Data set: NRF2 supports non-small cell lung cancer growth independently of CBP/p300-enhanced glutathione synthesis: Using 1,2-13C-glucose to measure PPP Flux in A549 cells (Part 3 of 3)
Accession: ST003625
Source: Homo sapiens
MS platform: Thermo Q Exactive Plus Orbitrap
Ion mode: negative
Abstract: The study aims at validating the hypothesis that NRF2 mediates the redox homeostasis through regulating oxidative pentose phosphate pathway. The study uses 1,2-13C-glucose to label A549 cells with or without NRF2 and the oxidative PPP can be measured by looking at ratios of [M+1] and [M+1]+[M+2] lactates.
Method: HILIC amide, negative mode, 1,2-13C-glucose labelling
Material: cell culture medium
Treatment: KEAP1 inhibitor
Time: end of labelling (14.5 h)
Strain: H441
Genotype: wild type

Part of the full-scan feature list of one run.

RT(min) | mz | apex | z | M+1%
0.28 | 183.102 | 8.0e4 | - | -
0.30 | 129.091 | 7.1e5 | - | -
0.30 | 248.847 | 4.9e5 | - | -
0.30 | 60.019 | 2.1e5 | - | -
0.30 | 135.970 | 9.8e5 | 1 | 3
0.30 | 143.020 | 7.4e4 | - | -
0.32 | 95.951 | 8.4e4 | - | -
0.32 | 135.970 | 9.8e5 | - | -
0.33 | 119.016 | 1.0e6 | - | -
0.33 | 118.029 | 1.4e5 | - | -
0.33 | 265.148 | 8.0e4 | - | -
0.34 | 116.971 | 1.1e5 | - | -
0.35 | 249.100 | 5.2e5 | - | -
0.35 | 369.097 | 7.4e4 | - | -
0.35 | 248.948 | 1.1e5 | - | -
0.35 | 102.063 | 8.3e4 | - | -
0.36 | 141.091 | 1.2e5 | - | -
0.36 | 606.851 | 1.0e5 | - | -
0.37 | 113.060 | 1.0e5 | - | -
0.38 | 127.000 | 9.0e5 | - | -
0.38 | 248.952 | 1.4e5 | - | -
0.38 | 248.998 | 1.0e5 | - | -
0.38 | 130.991 | 1.0e6 | - | -
0.38 | 248.846 | 5.2e5 | - | -
0.39 | 235.953 | 9.1e5 | - | -
0.39 | 313.931 | 2.8e5 | - | -
0.39 | 310.902 | 7.5e4 | - | -
0.39 | 135.970 | 1.1e6 | - | -
0.39 | 142.019 | 3.3e5 | - | -
0.39 | 101.034 | 1.3e5 | - | -
0.39 | 155.107 | 1.2e5 | - | -
0.39 | 173.957 | 1.2e5 | - | -
0.40 | 116.971 | 1.2e5 | - | -
0.40 | 354.086 | 1.1e5 | - | -
0.40 | 248.941 | 7.6e4 | - | -
0.41 | 129.990 | 1.1e5 | - | -
0.41 | 159.914 | 9.0e4 | - | -
0.41 | 137.985 | 7.8e4 | - | -
0.41 | 287.984 | 7.3e4 | - | -
0.41 | 129.091 | 6.3e5 | - | -
0.41 | 62.003 | 1.3e5 | - | -
0.41 | 249.100 | 5.4e5 | - | -
0.41 | 60.019 | 2.5e5 | - | -
0.41 | 60.031 | 1.4e5 | - | -
0.43 | 298.060 | 9.4e4 | - | -
0.43 | 209.934 | 8.7e4 | - | -
0.43 | 248.944 | 8.0e4 | - | -
0.43 | 147.962 | 7.4e4 | - | -
0.43 | 314.930 | 1.0e5 | - | -
0.44 | 119.016 | 1.1e6 | - | -
0.44 | 69.008 | 1.1e6 | - | -
0.44 | 134.894 | 4.6e5 | - | -
0.44 | 248.948 | 1.1e5 | - | -
0.44 | 268.094 | 7.2e4 | - | -
0.44 | 248.994 | 1.5e5 | - | -
0.44 | 143.990 | 1.4e5 | - | -
0.44 | 286.912 | 1.3e5 | - | -
0.45 | 227.165 | 1.0e5 | - | -
0.45 | 101.060 | 7.1e5 | - | -
0.45 | 248.846 | 4.8e5 | - | -
0.47 | 82.029 | 1.6e5 | - | -
0.47 | 115.075 | 7.2e5 | - | -
0.47 | 328.071 | 1.0e5 | - | -
0.48 | 148.969 | 1.2e5 | - | -
0.48 | 187.046 | 1.0e5 | - | -
0.48 | 294.982 | 7.5e4 | - | -
0.48 | 135.970 | 1.1e6 | - | -
0.49 | 249.100 | 5.2e5 | - | -
0.49 | 314.995 | 7.2e4 | - | -
0.49 | 232.979 | 1.6e5 | - | -
0.49 | 60.031 | 1.5e5 | - | -
0.49 | 71.013 | 1.4e5 | - | -
0.49 | 248.933 | 8.3e4 | - | -
0.51 | 135.970 | 1.0e6 | - | -
0.51 | 127.000 | 9.7e5 | - | -
0.52 | 156.000 | 2.3e5 | - | -
0.52 | 425.123 | 1.5e5 | - | -
0.52 | 146.907 | 1.5e5 | - | -
0.52 | 129.091 | 6.0e5 | - | -
0.52 | 140.985 | 3.8e5 | - | -
0.52 | 72.008 | 1.4e5 | - | -
0.52 | 158.988 | 8.0e4 | - | -
0.53 | 130.991 | 9.3e5 | - | -
0.53 | 248.846 | 5.3e5 | - | -
0.53 | 116.971 | 1.2e5 | - | -
0.53 | 119.016 | 1.1e6 | - | -
0.55 | 127.000 | 8.8e5 | - | -
0.55 | 248.998 | 9.0e4 | - | -
0.55 | 154.946 | 1.5e5 | - | -
0.55 | 119.016 | 1.0e6 | - | -
0.56 | 119.946 | 3.0e5 | - | -
0.56 | 165.021 | 1.2e5 | - | -
0.56 | 604.851 | 9.1e4 | - | -
0.56 | 130.991 | 8.8e5 | - | -
0.56 | 112.984 | 6.3e5 | - | -
0.56 | 249.100 | 5.2e5 | - | -
0.56 | 196.994 | 2.6e5 | - | -
0.57 | 69.008 | 7.2e5 | - | -
0.57 | 60.031 | 1.6e5 | - | -
0.58 | 159.065 | 8.6e4 | - | -
